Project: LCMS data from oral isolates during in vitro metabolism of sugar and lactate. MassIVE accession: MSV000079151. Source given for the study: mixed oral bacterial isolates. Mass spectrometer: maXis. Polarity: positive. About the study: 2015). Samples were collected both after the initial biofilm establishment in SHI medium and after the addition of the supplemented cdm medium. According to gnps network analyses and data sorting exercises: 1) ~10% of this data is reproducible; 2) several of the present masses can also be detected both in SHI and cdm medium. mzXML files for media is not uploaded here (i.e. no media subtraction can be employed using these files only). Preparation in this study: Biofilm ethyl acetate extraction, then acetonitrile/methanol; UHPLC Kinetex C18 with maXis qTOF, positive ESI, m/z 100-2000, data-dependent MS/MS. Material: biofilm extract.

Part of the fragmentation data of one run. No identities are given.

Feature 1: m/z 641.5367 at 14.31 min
99.0416 177
129.9889 142
136.1151 159
137.1285 144
150.1276 647
164.1460 190
172.1220 139
189.1396 152
200.9593 192
204.0853 131
245.1478 137
283.2631 640
299.1620 134
310.3117 268
311.2947 336
312.2964 144
313.2902 134
318.2057 134
354.1876 137
362.9304 137
422.2995 129
597.4593 218
599.4785 311
600.4888 142
601.4689 253
603.4046 137
623.5551 129
628.5646 129
638.5633 134
638.6075 478
639.4022 149
639.4661 235
639.5253 309
639.5478 152
639.6094 195
641.5316 999

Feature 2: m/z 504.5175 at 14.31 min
128.9550 368
132.9908 346
135.0018 296
147.1180 329
159.9708 318
163.0591 368
163.1480 312
172.1116 318
184.8912 245
199.1781 999
200.1842 324
206.0897 262
229.1910 257
252.9586 301
280.1992 335
280.2791 301
311.3086 485
312.3269 374
313.9669 284
318.0105 340
325.2164 284
335.2194 257
433.3809 279
437.2395 257
456.8460 251
461.3326 435
462.3900 430
463.3567 502
464.3610 419
465.3700 536
465.4146 318
501.3750 268
501.4092 352
502.3345 435
502.4263 731

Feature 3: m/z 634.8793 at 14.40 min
136.1117 186
150.1261 999
151.1278 109
156.1408 91
158.9654 398
195.9852 96
196.0883 90
199.1321 101
216.9220 91
226.9499 477
249.0642 79
283.2641 124
311.2923 154
325.2553 90
339.2389 116
362.9252 214
398.2423 126
424.9284 104
429.8450 104
430.9128 222
434.8065 80
470.3600 120
471.3663 85
586.4095 88
587.5233 79
590.4408 80
593.4227 104
595.4454 116
596.9871 85
597.4426 80
629.1724 88
631.4747 115
631.5900 87
632.4545 94
632.5569 225
632.9770 138

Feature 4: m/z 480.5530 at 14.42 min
116.0539 36
145.1016 42
151.0516 27
158.9651 30
166.1635 30
188.1413 33
195.1274 31
197.9821 42
216.9231 31
217.0976 27
226.9482 74
228.2783 30
229.2717 27
256.3033 34
258.2684 30
270.3130 36
282.1005 34
360.6845 60
414.2758 27
423.3090 34
426.3486 29
433.3465 28
436.3678 31
437.3370 29
438.3823 34
439.1352 50
439.2369 28
443.3047 34
453.4056 28
459.3365 34
464.5164 26
478.3480 31
478.4372 85
478.4945 32
478.5265 30
480.5484 999

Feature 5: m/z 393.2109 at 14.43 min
132.9813 70
158.9693 77
167.0343 75
176.1501 82
190.0900 107
197.9793 57
198.1250 71
226.9531 190
239.1669 60
254.9846 83
255.1054 52
265.9592 139
284.3009 41
289.1130 60
321.1511 44
324.2185 81
350.3020 54
352.9666 62
378.1876 45
391.1304 83
391.2028 62
391.3114 36
391.3390 67
393.2090 999

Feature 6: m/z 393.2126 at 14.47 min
120.9866 78
150.1336 105
158.9615 166
195.1699 57
210.1925 107
212.0113 71
226.9553 121
260.9529 105
264.1583 70
268.9574 75
269.2022 71
271.2404 77
274.0237 46
278.1971 75
303.2166 71
322.9697 136
333.2798 70
349.2383 84
391.2099 118
391.2453 86
391.3167 136
393.2073 999

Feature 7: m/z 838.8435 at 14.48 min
135.1035 89
136.1093 122
150.1276 484
151.1297 213
158.9657 130
172.1193 98
184.0639 104
219.1556 140
226.9507 999
294.9291 202
336.9302 107
362.9301 177
363.9279 87
388.8556 89
401.9342 111
406.3070 87
426.8839 87
430.9181 190
431.9194 107
462.8802 87
498.8863 111
540.4366 96
552.5046 96
555.3665 87
566.8867 94
634.8739 164
634.9419 98
702.8701 285
704.8536 92
770.8522 173
771.6675 100
775.5756 89
780.5551 96
781.5841 109
835.6751 126
836.6583 122

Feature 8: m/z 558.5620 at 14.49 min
135.0849 71
136.1103 118
150.1251 195
158.9618 74
181.9527 74
185.8878 82
200.9528 56
216.9211 145
221.0004 76
221.9215 66
226.9544 77
268.9308 55
273.2199 78
286.9817 56
287.9602 70
307.2214 55
352.8921 102
354.8871 78
356.8998 59
420.8908 70
422.8834 60
422.9243 56
438.4032 69
493.3944 60
498.3268 58
501.8472 58
521.3012 78
541.4678 60
555.2529 60
555.4171 86
555.4683 74
555.5680 60
556.4302 147
556.4933 127
556.5676 56
558.5577 999

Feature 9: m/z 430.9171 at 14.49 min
150.1252 62
151.1275 48
158.9675 73
208.8870 54
226.9510 999
227.2152 35
227.2602 35
227.9581 72
228.9554 61
229.2506 66
255.2167 54
284.2439 48
294.9353 100
297.1371 48
338.7842 65
346.9688 55
362.9218 73
393.3022 55
428.2287 69
428.3029 93
428.4182 51
429.2342 49
429.3043 66
429.3332 54

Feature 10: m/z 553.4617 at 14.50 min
107.0851 52
150.1257 95
151.1275 44
154.1196 44
158.9802 46
173.1178 45
190.9388 52
200.9521 50
216.9165 70
225.1470 66
251.1412 47
255.2771 42
256.0504 45
264.2632 68
265.9593 42
284.9120 64
287.1435 44
298.3218 41
298.3562 56
352.8943 52
376.2666 57
378.0097 41
420.2151 49
430.9016 45
494.5931 48
510.4033 49
510.4987 64
534.5157 80
550.5374 175
550.6251 489
550.6975 43
551.3066 43
551.3707 61
551.5334 45
551.6293 344
553.4561 999

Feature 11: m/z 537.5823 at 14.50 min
125.1346 71
129.9918 116
136.1116 90
147.0862 75
200.9512 135
226.9632 77
254.2891 75
264.2678 70
265.9593 156
266.9631 71
268.2993 75
270.3173 74
275.9042 75
284.2941 425
284.3325 131
285.2986 144
289.8986 75
312.3249 129
336.9205 139
340.3593 127
379.9352 80
474.3996 70
492.5551 127
493.2750 69
494.3453 69
495.3574 70
497.3721 193
498.3712 88
499.3965 182
520.4700 69
520.5693 74
534.4942 263
535.2891 78
535.3895 113
535.4927 167
537.5790 999

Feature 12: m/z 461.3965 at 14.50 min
120.9820 199
158.9626 174
167.9951 184
226.9487 146
228.9825 134
237.2258 177
256.9524 143
265.9633 318
270.9740 187
276.9962 159
326.9513 146
327.1385 159
347.0393 125
393.2903 109
395.3058 93
418.9799 174
420.2330 152
422.2364 149
422.3638 209
458.4157 96
458.4924 246
459.3152 75
459.3698 355
459.3983 121
461.3950 999
